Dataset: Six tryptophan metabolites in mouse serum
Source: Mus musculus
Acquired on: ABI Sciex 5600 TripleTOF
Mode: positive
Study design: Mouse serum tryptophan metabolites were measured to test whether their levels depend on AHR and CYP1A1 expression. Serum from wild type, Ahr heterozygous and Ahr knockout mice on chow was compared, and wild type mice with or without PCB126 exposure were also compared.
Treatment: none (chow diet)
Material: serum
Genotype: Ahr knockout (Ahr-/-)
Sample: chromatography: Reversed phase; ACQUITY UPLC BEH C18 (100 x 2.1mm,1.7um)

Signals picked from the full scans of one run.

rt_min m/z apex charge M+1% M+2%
0.87 110.0082 4.4e3 - - -
0.87 146.1647 1.4e3 - - -
0.95 226.9506 2.6e4 - - -
0.95 158.9633 8.5e3 - - -
1.08 203.0522 1.3e5 - - -
1.08 383.1154 8.2e4 1 15 -
1.08 140.0676 4.0e3 - - -
1.08 261.0107 3.0e3 - - -
1.08 205.0571 2.4e3 - - -
1.08 169.9853 2.1e3 - - -
1.08 318.9706 1.7e3 - - -
1.12 449.0767 7.0e3 - - -
1.12 471.0592 3.9e3 - - -
1.12 365.1047 2.9e3 - - -
1.12 350.0483 2.6e3 - - -
1.17 427.0947 1.2e4 - - -
1.17 70.0648 1.6e3 - - -
1.25 689.2084 1.2e4 - - -
1.25 157.0100 1.8e3 - - -
1.30 160.1327 2.3e4 - - -
1.34 118.0858 2.5e4 1 6 -
1.34 72.0804 1.3e4 - - -
1.34 217.0677 9.9e3 - - -
1.34 130.0856 2.7e3 - - -
1.34 189.1232 1.9e3 - - -
1.38 79.0207 3.6e4 - - -
1.38 236.9983 2.2e3 - - -
1.43 205.1259 7.0e3 1 14 -
1.47 361.2327 1.9e3 1 29 -
1.51 137.0452 1.0e4 1 9 -
1.51 159.0269 1.6e3 - - -
1.56 233.9816 1.8e3 - - -
1.60 150.0578 1.4e4 1 6 6
1.60 133.0311 8.2e3 1 9 6
1.60 335.9769 4.0e3 1 33 -
1.64 215.0160 1.0e4 1 6 -
1.64 437.9729 2.6e3 1 45 17
1.69 404.1753 3.2e4 1 24 5
1.69 123.0547 1.4e4 - - -
1.69 280.1388 5.1e3 1 15 -
1.69 194.0774 3.2e3 - - -
1.69 262.1279 2.5e3 1 18 -
1.73 153.0406 1.5e4 1 8 -
1.81 307.0830 1.7e5 2 49 -
1.81 484.1171 1.4e4 1 20 11
1.81 298.5702 4.4e3 - - -
1.81 130.0496 4.1e3 - - -
1.81 275.5681 4.0e3 - - -
1.81 334.0423 2.5e3 2 26 -
1.81 355.0726 2.3e3 - - -
1.81 278.5727 2.2e3 - - -
1.81 306.1157 1.9e3 - - -
1.81 269.5673 1.5e3 - - -
1.86 613.1580 2.2e5 1 62 14
1.86 182.0811 1.1e5 - - -
1.86 165.0546 5.5e4 - - -
1.86 136.0754 4.2e4 - - -
1.86 635.1412 8.2e3 1 31 15
1.86 388.1089 5.9e3 - - -
1.86 666.0701 4.6e3 - - -
1.86 667.0756 4.4e3 1 35 -
1.86 556.1366 2.1e3 - - -
1.86 160.1325 1.5e3 - - -
1.90 229.1546 3.1e3 1 22 -
1.94 241.1550 1.7e3 - - -
1.99 137.0455 1.3e4 - - -
2.03 86.0960 2.2e4 1 7 -
2.03 154.0838 1.7e3 - - -
2.12 132.1016 4.7e4 1 9 -
2.12 160.0758 3.9e4 - - -
2.16 339.1552 1.7e3 - - -
2.25 294.1547 1.5e4 1 15 3
2.25 276.1442 7.3e3 1 14 -
2.25 316.1375 1.9e3 - - -
2.38 262.1654 3.9e3 - - -
2.46 173.0784 6.6e3 - - -
2.89 166.0858 6.9e4 - - -
2.89 120.0802 5.8e4 - - -
2.89 188.0681 4.3e3 - - -
2.89 149.0596 3.4e3 - - -
3.02 328.1388 1.1e4 - - -
3.11 205.0151 2.4e3 - - -
3.20 297.1442 1.3e3 - - -
3.28 217.1047 9.3e3 - - -
3.33 213.0734 2.5e3 - - -
3.33 225.0731 1.6e3 1 14 -
3.46 232.1543 4.2e4 1 14 2
3.63 367.1497 4.4e3 1 20 -
3.71 188.0701 1.3e5 1 14 2
3.71 205.0970 9.0e4 1 13 -
3.71 159.0913 5.4e3 - - -
3.71 227.0787 4.7e3 - - -
3.71 146.0599 3.8e3 - - -
3.71 144.0803 3.1e3 - - -
3.71 132.0801 2.6e3 - - -
3.71 118.0649 2.2e3 - - -
4.10 284.2060 1.6e3 - - -
4.28 195.0806 8.4e3 1 10 -
4.32 261.1439 5.3e3 - - -
4.36 169.0855 6.3e3 1 10 -
4.36 151.0747 3.9e3 - - -
4.36 123.0797 3.3e3 1 10 -
4.36 281.1128 1.3e3 - - -
4.45 213.0729 6.0e3 - - -
4.45 173.0802 2.5e3 - - -
4.62 305.1568 5.3e3 - - -
4.62 213.0730 1.8e3 - - -
4.84 246.1693 5.8e3 - - -
4.88 275.1455 5.9e3 1 13 -
4.97 211.0937 1.8e3 - - -
5.01 257.0993 2.0e3 - - -
5.01 217.1061 1.6e3 - - -
5.05 239.0887 1.5e3 - - -
5.18 209.0777 1.6e3 1 11 -
5.31 227.0884 1.4e4 - - -
5.31 187.0960 8.2e3 1 8 -
5.31 289.1393 1.6e3 - - -
5.35 319.1726 4.6e3 1 14 -
5.48 227.0885 4.9e3 - - -
5.48 187.0959 2.6e3 - - -
5.57 209.0778 2.7e4 - - -
5.57 123.0800 4.2e3 1 10 -
5.57 141.0904 2.7e3 - - -
5.57 169.0853 2.7e3 - - -
5.57 258.0180 1.8e3 - - -
5.57 151.0749 1.6e3 - - -
5.61 271.1159 4.8e3 1 14 -
5.66 289.1608 3.0e3 1 14 -
5.74 285.1299 1.5e4 - - -
5.74 227.1268 5.1e3 - - -
5.74 245.1372 3.1e3 - - -
5.74 316.0595 1.5e3 - - -
5.79 547.5790 6.2e4 - - -
5.83 821.3660 3.4e5 2 86 -
5.83 547.9125 2.1e5 - - -
5.83 820.8645 1.7e5 - - -
5.83 554.9065 1.2e4 - - -
5.83 565.2172 1.1e4 - - -
5.83 822.8707 9.8e3 - - -
5.83 847.8218 7.1e3 - - -
5.83 271.1140 3.0e3 - - -
5.96 253.1040 3.4e3 - - -
6.09 157.0854 2.4e3 - - -
6.13 333.1874 3.0e3 1 13 -
6.17 253.1038 1.8e3 - - -
6.35 241.1045 1.6e4 - - -
6.35 201.1119 1.1e4 - - -
6.39 260.1856 9.2e3 - - -
6.48 255.1207 2.0e3 - - -
6.52 377.2148 3.1e3 1 17 -
6.61 285.1309 5.1e3 - - -
6.61 245.1381 1.4e3 - - -
6.69 241.1039 2.9e4 1 14 -
6.69 219.1226 1.9e3 - - -
6.78 285.1305 3.9e3 - - -
6.78 334.0853 1.8e3 - - -
6.78 991.6748 1.4e3 - - -
6.87 223.0935 3.4e3 - - -
6.87 421.2394 2.5e3 1 21 -
6.95 347.2034 1.4e3 1 25 -
6.99 109.1004 2.2e3 - - -
6.99 167.1035 1.5e3 - - -
7.04 267.1197 3.2e3 - - -
7.17 465.2655 2.1e3 - - -
7.25 391.2301 1.7e3 1 26 -
7.34 211.0933 6.0e4 1 14 -
7.34 171.1009 4.8e4 - - -
7.34 125.0954 2.8e4 - - -
7.34 153.0905 4.3e3 - - -
7.34 283.0499 4.0e3 - - -
7.34 284.0559 1.7e3 1 18 -
7.38 267.1205 3.7e3 - - -
7.43 215.1278 3.6e4 1 11 2
7.43 313.1618 4.9e3 - - -
7.43 311.1459 2.3e3 - - -
7.43 157.0849 1.4e3 - - -
7.43 509.2914 1.4e3 - - -
7.43 271.1531 1.4e3 - - -
7.51 277.1017 2.1e3 - - -
7.56 255.1201 4.7e4 1 15 2
7.56 233.1383 7.0e3 - - -
7.56 299.1464 4.4e3 - - -
7.56 185.1143 4.2e3 - - -
7.56 327.0762 2.7e3 - - -
7.56 278.1965 1.4e3 - - -
7.60 435.2558 1.9e3 1 26 -
7.64 313.1619 2.1e4 1 16 -
7.64 273.1693 1.2e4 - - -
7.64 255.1588 2.4e3 - - -
7.77 977.4899 1.7e4 1 10 -
7.77 977.2407 1.5e4 2 92 -
7.77 977.9918 8.3e3 - - -
7.77 976.9887 8.0e3 - - -
7.77 982.9859 7.1e3 - - -
7.77 982.7360 6.0e3 2 96 -
7.77 983.4859 3.4e3 - - -
7.77 982.4849 3.0e3 - - -
7.77 195.0993 2.1e3 - - -
7.77 990.7186 1.4e3 - - -
7.77 792.9772 1.3e3 1 25 -
